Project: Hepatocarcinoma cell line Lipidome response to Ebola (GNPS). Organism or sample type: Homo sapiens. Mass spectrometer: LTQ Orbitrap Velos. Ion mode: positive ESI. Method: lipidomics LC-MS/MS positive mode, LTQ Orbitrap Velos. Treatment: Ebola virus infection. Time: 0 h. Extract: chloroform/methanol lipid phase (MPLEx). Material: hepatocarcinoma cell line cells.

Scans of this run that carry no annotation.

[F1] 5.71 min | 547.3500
over 33%: 529.447; 530.446; 487.396. 8 to 33%: 538.256; 488.329; 489.460; 417.350; 471.330; 528.606; 539.068.

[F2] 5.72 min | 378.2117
over 33%: 361.190; 360.377; 322.152; 99.115; 248.155; 141.170; 115.098; 321.257; 123.120; 101.100.

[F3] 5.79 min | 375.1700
over 33%: 319.110; 375.173; 263.047.

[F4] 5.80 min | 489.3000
over 33%: 377.178; 376.176; 433.241. 8 to 33%: 375.171; 320.113. up to 8%: 321.115; 432.235; 129.110; 235.896; 414.379.

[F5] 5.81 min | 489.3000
over 33%: 433.247; 432.299. 8 to 33%: 377.211. up to 8%: 376.206; 471.217; 431.359.

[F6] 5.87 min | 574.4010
over 33%: 557.506; 539.480; 556.580. 8 to 33%: 401.343; 487.292; 555.530; 313.245; 443.370; 485.247; 205.233.

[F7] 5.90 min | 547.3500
over 33%: 133.086; 547.346; 291.234. 8 to 33%: 248.209; 327.685; 178.840; 354.861; 127.890; 113.938.

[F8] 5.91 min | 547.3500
over 33%: 538.296. 8 to 33%: 538.958; 529.434; 475.108. up to 8%: 530.394; 475.946; 487.565.

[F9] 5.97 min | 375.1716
over 33%: 319.110; 375.172; 263.047.

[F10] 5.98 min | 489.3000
over 33%: 377.178; 376.176. 8 to 33%: 433.241; 432.240; 320.115. up to 8%: 375.174; 321.113; 319.093.

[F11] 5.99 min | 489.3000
over 33%: 433.275; 432.309. 8 to 33%: 377.196. up to 8%: 376.221; 431.339.

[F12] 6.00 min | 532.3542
over 33%: 375.172; 431.235. 8 to 33%: 487.297. up to 8%: 319.109.

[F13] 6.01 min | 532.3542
over 33%: 487.368. 8 to 33%: 431.274. up to 8%: 515.387; 486.685.

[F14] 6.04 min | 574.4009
over 33%: 557.375; 556.513; 539.484. 8 to 33%: 555.438; 488.413; 538.783; 497.359; 444.325; 487.392; 389.260.

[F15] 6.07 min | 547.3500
over 33%: 538.289; 547.355; 529.374. 8 to 33%: 538.934; 487.336; 488.410; 530.497; 475.216; 485.486; 528.509.

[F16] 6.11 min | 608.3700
over 33%: 591.529; 590.550; 547.475. 8 to 33%: 589.477; 550.463; 478.320; 548.436; 520.277; 549.326; 237.156.

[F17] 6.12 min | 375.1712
over 33%: 319.110; 375.172; 263.047.

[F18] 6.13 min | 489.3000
over 33%: 377.178; 376.176. 8 to 33%: 433.239; 320.112; 321.115; 263.036. up to 8%: 431.228; 320.851; 254.729; 106.058.

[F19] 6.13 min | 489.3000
over 33%: 433.280. 8 to 33%: 432.313; 377.179. up to 8%: 376.224.

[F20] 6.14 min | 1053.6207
over 33%: 995.606; 509.262; 567.276. up to 8%: 994.183; 531.320; 1036.011; 996.874.

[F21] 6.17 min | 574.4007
over 33%: 487.293; 557.430; 539.391; 556.705; 241.029; 385.125; 480.864; 555.679; 514.546; 488.461.

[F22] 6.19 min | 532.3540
over 33%: 375.172; 431.235. 8 to 33%: 487.297. up to 8%: 532.356; 319.110.

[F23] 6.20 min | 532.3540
over 33%: 487.261. 8 to 33%: 431.187; 515.360.

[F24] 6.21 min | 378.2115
over 33%: 322.122; 99.104; 360.390; 321.297; 361.284; 248.178; 115.147. 8 to 33%: 157.095; 113.059; 101.107.

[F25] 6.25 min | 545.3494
over 33%: 527.402; 528.464. 8 to 33%: 526.226; 457.155; 485.432; 393.345; 483.726; 315.120; 381.286; 115.095.

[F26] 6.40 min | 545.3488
over 33%: 527.419; 528.353. 8 to 33%: 485.377; 510.414; 415.253; 509.458; 526.397; 457.346; 501.402; 487.332.

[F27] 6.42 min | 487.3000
over 33%: 375.172. 8 to 33%: 431.235; 319.109.

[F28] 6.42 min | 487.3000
over 33%: 431.207. 8 to 33%: 375.148; 478.896.

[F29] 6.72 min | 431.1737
over 33%: 335.173; 375.100; 271.189. 8 to 33%: 279.107; 319.007; 241.186; 215.132. up to 8%: 413.297; 353.203; 243.204.

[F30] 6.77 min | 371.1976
over 33%: 215.039; 159.038; 353.238. 8 to 33%: 165.077; 315.173; 311.338; 283.149. up to 8%: 83.059; 211.062; 255.083.
